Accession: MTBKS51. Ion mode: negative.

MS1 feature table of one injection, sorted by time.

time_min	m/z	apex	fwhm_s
3.55	223.057	1.3e1	4
3.55	121.030	4.1e0	3
3.56	135.043	3.5e1	4
3.56	817.215	1.4e1	4
3.56	229.016	8.7e0	4
3.56	379.072	6.1e0	5
3.56	117.927	5.1e0	6
3.58	455.093	3.6e1	6
3.58	523.060	1.0e1	4
3.58	1063.372	5.1e0	3
3.59	162.985	8.1e0	8
3.59	747.237	1.1e1	4
3.60	609.141	4.3e1	3
3.61	1377.468	1.0e1	4
3.62	175.058	1.3e1	6
3.62	612.143	4.4e0	6
3.63	151.038	3.5e1	8
3.64	1376.933	1.5e1	4
3.64	1153.273	1.7e1	4
3.64	146.937	1.0e1	4
3.64	165.019	1.0e1	6
3.65	102.947	1.9e1	8
3.65	183.017	1.8e1	10
3.66	1536.990	1.5e1	2
3.66	134.980	1.0e1	3
3.67	107.048	1.4e1	9
3.68	784.161	1.9e1	4
3.68	174.877	9.1e0	6
3.70	152.896	6.1e0	4
3.70	121.027	1.8e1	8
3.70	225.073	1.5e1	3
3.70	118.990	6.0e0	4
3.71	115.919	9.1e0	18
3.72	479.042	1.0e1	6
3.73	165.017	8.3e0	7
3.74	116.929	2.4e1	5
3.74	808.171	1.9e1	4
3.74	771.193	1.7e1	3
3.74	963.237	1.5e1	4
3.74	733.249	1.0e1	4
3.75	501.110	3.0e1	3
3.75	834.116	2.0e1	2
3.75	765.643	2.0e1	3
3.75	795.123	1.7e1	3
3.75	102.951	1.7e1	7
3.75	134.987	9.1e0	7
3.75	161.046	3.0e1	6
3.75	445.007	2.5e1	5
3.75	162.985	7.6e0	9
3.75	464.103	6.1e0	5
3.76	744.063	3.8e1	4
3.76	937.047	1.3e1	4
3.77	359.001	3.7e1	3
3.77	101.023	1.6e1	2
3.77	117.929	5.1e0	4
3.78	1136.327	8.1e0	5
3.80	375.145	2.4e1	3
3.81	812.277	2.4e1	4
3.83	823.141	4.4e1	4
3.83	1017.688	2.4e1	2
3.83	165.023	1.6e1	4
3.83	733.262	1.5e1	7
3.84	709.179	1.6e1	4
3.84	454.093	1.3e1	4
3.84	475.096	1.1e1	4
3.85	453.100	3.8e1	4
3.85	371.094	2.8e1	3
3.85	785.159	2.3e1	5
3.85	113.025	2.2e1	3
3.85	553.180	2.1e1	4
3.85	468.015	1.1e1	4
3.85	817.218	1.1e1	3
3.86	401.108	4.1e1	3
3.86	335.127	2.8e1	2
3.86	535.030	2.5e1	5
3.86	970.075	2.3e1	4
3.86	115.917	9.1e0	4
3.86	149.020	9.1e0	5
3.86	511.971	3.2e1	5
3.86	514.000	1.3e1	3
3.88	103.919	9.1e0	5
3.89	469.142	4.0e1	4
3.89	183.013	1.6e1	7
3.92	576.970	3.9e1	4
3.92	884.140	3.5e1	2
3.92	152.894	1.6e1	5
3.92	210.897	7.1e0	3
3.92	161.039	6.1e0	4
3.93	711.097	3.3e1	4
3.93	495.049	3.3e1	4
3.93	429.137	3.2e1	3
3.93	599.001	1.2e1	3
3.93	115.922	1.2e1	4
3.94	501.118	3.7e1	2
3.96	341.102	4.1e1	3
3.96	193.050	3.5e1	3
3.96	183.009	1.5e1	4
3.97	773.230	1.4e1	4
3.97	809.174	3.7e1	3
3.97	579.150	1.9e1	3
3.97	237.079	1.6e1	3
3.98	770.215	4.1e1	4
3.98	1255.321	3.3e1	4
3.98	453.091	2.9e1	5
3.98	476.000	2.7e1	5
3.98	600.069	2.6e1	3
3.98	755.218	1.8e1	5
3.98	848.106	9.1e0	3
3.99	607.150	4.6e1	6
3.99	179.066	2.9e1	5
3.99	860.110	2.3e1	3
3.99	121.029	2.3e1	2
3.99	147.044	1.4e1	4
4.00	861.212	1.3e1	3
4.00	113.025	1.2e1	4
4.00	510.956	1.0e1	4
4.00	277.071	9.9e0	5
4.01	667.182	4.5e1	5
4.01	358.030	2.2e1	9
4.01	683.238	2.0e1	3
4.03	223.133	4.7e1	3
4.03	137.006	4.5e1	8
4.03	161.043	3.4e1	4
4.03	153.090	3.4e1	4
4.03	917.263	9.1e0	3
4.03	487.115	3.0e1	4
4.04	195.066	4.1e1	4
4.04	976.358	2.4e1	3
4.04	178.979	9.7e0	4
4.05	611.153	8.8e0	3
4.05	134.986	8.1e0	5
4.05	371.120	7.1e0	4
4.06	183.017	1.7e1	4
4.06	162.982	1.5e1	9
4.07	460.128	3.8e1	3
4.08	748.250	2.2e1	3
4.09	747.238	4.2e1	4
4.09	387.191	2.2e1	3
4.09	149.060	8.5e0	3
4.09	115.913	6.2e0	3
4.10	117.921	6.4e0	4
4.11	173.869	8.1e0	7
4.11	341.092	5.7e0	3
4.12	741.209	3.7e1	3
4.12	585.189	2.0e1	3
4.13	134.865	5.1e0	5
4.14	611.144	1.2e1	5
4.14	572.574	2.6e1	4
4.14	358.023	1.0e1	6
4.15	674.602	3.1e1	3
4.15	1297.304	2.0e1	4
4.15	576.647	1.9e1	4
4.15	577.140	9.1e0	4
4.15	101.942	4.1e0	7
4.16	649.655	4.3e1	5
4.16	223.059	2.2e1	4
4.16	381.078	6.1e0	3
4.17	1395.229	4.2e1	3
4.17	353.096	2.6e1	6
4.17	576.129	2.0e1	4
4.17	677.098	1.2e1	3
4.17	785.174	1.1e1	5
4.17	683.613	8.1e0	5
4.18	183.013	1.6e1	6
4.18	452.023	1.0e1	3
4.18	134.865	5.1e0	5
4.19	567.124	4.7e1	2
4.19	763.267	5.4e0	5
4.19	793.155	7.5e0	4
4.19	857.227	5.1e0	3
4.20	289.148	7.1e0	3
4.20	642.135	6.1e0	4
4.21	507.159	3.6e1	4
4.21	1371.334	2.3e1	4
4.21	613.125	1.3e1	3
4.21	1075.391	1.1e1	4
4.22	990.285	1.0e1	3
4.22	371.116	9.1e0	3
4.23	438.174	4.3e1	4
4.24	301.115	1.3e1	3
4.24	779.266	7.1e0	3
4.25	662.188	3.6e1	5
4.25	481.044	1.3e1	5
4.25	694.057	3.2e1	3
4.26	607.126	1.2e1	2
4.26	468.014	1.0e1	4
4.26	725.208	8.2e0	4
4.26	753.990	7.1e0	3
4.27	826.234	2.6e1	3
4.27	661.111	2.0e1	6
4.27	715.102	6.1e0	7
4.28	335.042	4.5e1	3
4.28	939.221	1.8e1	3
4.28	291.052	1.7e1	5
4.28	410.013	8.4e0	4
4.28	778.245	6.5e0	5
4.28	683.206	4.1e0	4
4.29	101.023	4.7e1	4
4.29	1250.322	3.5e1	4
4.29	825.244	3.4e1	5
4.29	358.027	1.7e1	9
4.29	183.018	1.4e1	8
4.29	735.104	7.1e0	3
4.30	602.138	2.4e1	4
4.30	872.281	1.0e1	4
4.30	648.166	9.5e0	4
4.30	878.304	9.1e0	4
4.30	229.013	8.1e0	3
4.30	871.317	1.6e1	4
4.31	657.162	3.6e1	3
4.31	121.030	7.7e0	4
4.32	536.180	2.9e1	3
4.32	445.065	7.1e0	5
4.33	115.919	9.5e0	7
4.33	100.934	4.1e0	6
4.34	117.930	5.1e0	4
4.35	518.158	4.2e1	4
4.35	777.246	2.6e1	6
4.35	206.975	1.4e1	5
4.35	162.981	1.0e1	4
4.35	845.262	5.1e0	4
4.36	740.208	3.2e1	4
4.36	103.915	7.4e0	8
4.36	101.934	7.1e0	6
4.37	431.094	3.0e1	5
4.37	178.977	1.1e1	8
4.38	432.183	2.4e1	5
4.38	218.867	6.8e0	4
4.38	715.239	6.1e0	4
4.39	485.102	4.6e1	3
4.39	161.041	2.0e1	3
4.39	528.096	9.1e0	3
4.40	119.036	1.2e1	4
4.40	134.865	5.1e0	6
4.41	523.214	3.5e1	3
4.41	697.180	2.7e1	5
4.41	101.025	1.9e1	5
4.41	152.894	3.0e0	8
4.41	892.280	6.1e0	5
4.42	777.239	2.4e1	4
4.42	134.986	1.4e1	8
4.42	123.900	4.1e0	6
4.43	173.869	9.1e0	7
4.44	102.948	1.8e1	40
4.44	206.969	1.4e1	4
4.44	491.163	7.1e0	3
4.45	223.056	1.5e1	4
4.46	514.180	3.2e1	2
4.46	427.196	1.7e1	3
4.46	852.240	9.1e0	3
4.46	912.256	8.1e0	4
4.46	103.915	8.1e0	7
4.47	828.287	3.4e1	3
4.47	100.928	7.1e0	4
4.47	193.049	3.5e1	4
4.47	102.951	2.2e1	3
4.47	162.977	1.2e1	5
4.47	812.260	1.0e1	3
4.48	845.304	1.0e1	4
4.49	134.988	1.6e1	4
4.49	778.269	1.2e1	4
4.52	223.095	3.8e1	4
4.52	152.893	2.3e1	3
4.52	154.053	2.1e1	4
4.52	615.208	1.5e1	4
4.52	195.970	1.2e1	3
4.52	1008.030	3.6e1	4
4.52	289.077	2.8e1	4
4.52	484.049	2.6e1	4
4.52	386.140	1.6e1	4
4.52	602.945	1.0e1	2
4.52	128.030	1.0e1	3
4.52	639.129	6.1e0	3
4.53	657.162	7.1e0	4
4.57	473.149	3.6e1	3
4.57	753.221	3.5e1	5
4.57	520.075	3.4e1	3
4.57	722.196	1.1e1	3
4.57	862.307	7.1e0	6
4.58	777.243	2.0e1	5
4.58	183.012	1.9e1	10
4.59	102.946	1.7e1	3
4.61	641.150	2.7e1	3
4.61	730.029	8.9e0	3
4.62	1208.212	2.8e1	3
4.62	604.096	2.5e1	4
4.62	893.174	1.2e1	4
4.63	690.240	1.0e1	5
4.63	991.344	1.9e1	4
4.64	975.359	4.4e1	4
4.64	672.092	1.4e1	3
4.64	162.978	1.3e1	7
4.65	575.285	1.2e1	5
4.65	648.136	1.0e1	6
4.65	206.077	9.1e0	4
4.67	134.987	1.0e1	3
4.69	610.091	2.2e1	4
4.69	206.974	1.1e1	5
4.69	804.246	1.1e1	3
4.69	112.990	6.1e0	4
4.69	803.225	2.0e1	3
4.70	621.118	2.3e1	4
4.70	117.927	1.2e1	3
4.70	688.227	5.2e0	3
4.71	718.281	2.4e1	5
4.71	1249.347	3.0e0	5
4.72	535.159	9.1e0	4
4.73	161.046	2.7e1	4
4.73	777.261	1.3e1	3
4.74	871.307	1.3e1	6
4.74	405.175	9.1e0	6
4.74	174.879	4.1e0	4
4.75	101.023	1.2e1	7
4.75	807.297	8.1e0	3
4.75	441.146	8.1e0	6
4.75	530.099	5.0e0	3
4.76	162.985	1.1e1	3
4.78	632.077	3.2e1	2
4.79	207.010	3.1e1	4
4.79	921.286	1.2e1	3
4.80	385.148	3.8e1	3
4.80	134.985	9.4e0	6
4.80	795.288	8.1e0	4
4.80	585.189	3.0e1	5
4.80	666.157	1.1e1	3
4.80	492.079	9.1e0	5
4.80	229.017	8.1e0	4
4.80	636.198	5.1e0	6
4.81	542.003	3.9e1	4
4.81	193.048	2.6e1	4
4.81	431.206	1.0e1	4
4.82	225.110	3.9e1	4
4.82	754.228	1.3e1	4
4.82	100.935	1.1e1	3
4.82	506.128	7.1e0	4
4.82	178.982	5.1e0	5
4.83	762.278	5.1e0	3
4.84	665.149	2.6e1	3
4.84	206.974	9.1e0	5
4.85	102.947	2.2e1	4
4.85	965.329	2.1e1	4
4.86	1375.323	1.7e1	4
4.87	155.106	2.0e1	5
4.88	477.054	1.8e1	6
4.89	801.093	3.9e1	3
4.89	813.270	7.1e0	5
4.90	1465.115	3.4e1	3
4.90	135.044	2.5e1	3
4.90	271.046	2.0e1	2
4.90	663.124	1.1e1	4
4.91	800.098	4.5e1	3
4.91	807.294	3.9e1	4
4.91	238.050	3.8e1	4
4.91	719.090	3.2e1	5
4.91	764.032	2.9e1	5
4.91	1126.053	2.8e1	3
4.91	745.054	1.9e1	3
4.91	715.079	1.7e1	2
4.91	342.105	2.9e1	8
4.91	1077.137	2.6e1	3
4.91	1096.087	2.4e1	3
4.91	778.048	1.9e1	4
4.91	396.973	1.6e1	7
4.91	1143.051	1.2e1	4
4.91	117.928	1.1e1	6
4.92	739.056	3.5e1	5
4.92	780.042	3.0e1	4
4.92	153.053	1.7e1	4
4.93	479.993	2.9e1	3
4.93	766.032	2.3e1	3
4.93	767.039	2.1e1	9
4.93	773.031	1.0e1	5
4.94	695.129	4.6e1	4
4.94	699.108	3.1e1	4
4.94	379.029	2.3e1	8
4.94	555.931	1.2e1	4
4.95	467.154	4.2e1	5
4.95	745.068	1.2e1	4
4.96	102.947	1.3e1	4
4.96	777.052	2.3e1	4
4.96	653.172	2.0e1	4
4.96	115.918	1.3e1	5
4.97	187.941	4.3e1	4
4.97	231.931	2.8e1	5
4.97	770.018	1.8e1	5
4.97	467.929	1.3e1	5
4.97	121.026	7.2e0	5
4.98	143.951	3.6e1	5
4.98	518.139	3.3e1	3
4.98	802.985	2.7e1	5
4.98	819.235	2.7e1	3
4.98	705.081	2.7e1	4
4.98	238.040	1.0e1	3
4.99	134.018	4.0e1	7
4.99	680.123	3.6e1	5
4.99	785.968	3.0e1	3
4.99	729.042	2.7e1	4
4.99	433.114	1.6e1	6
5.00	699.121	2.4e1	5
5.00	180.072	2.0e1	4
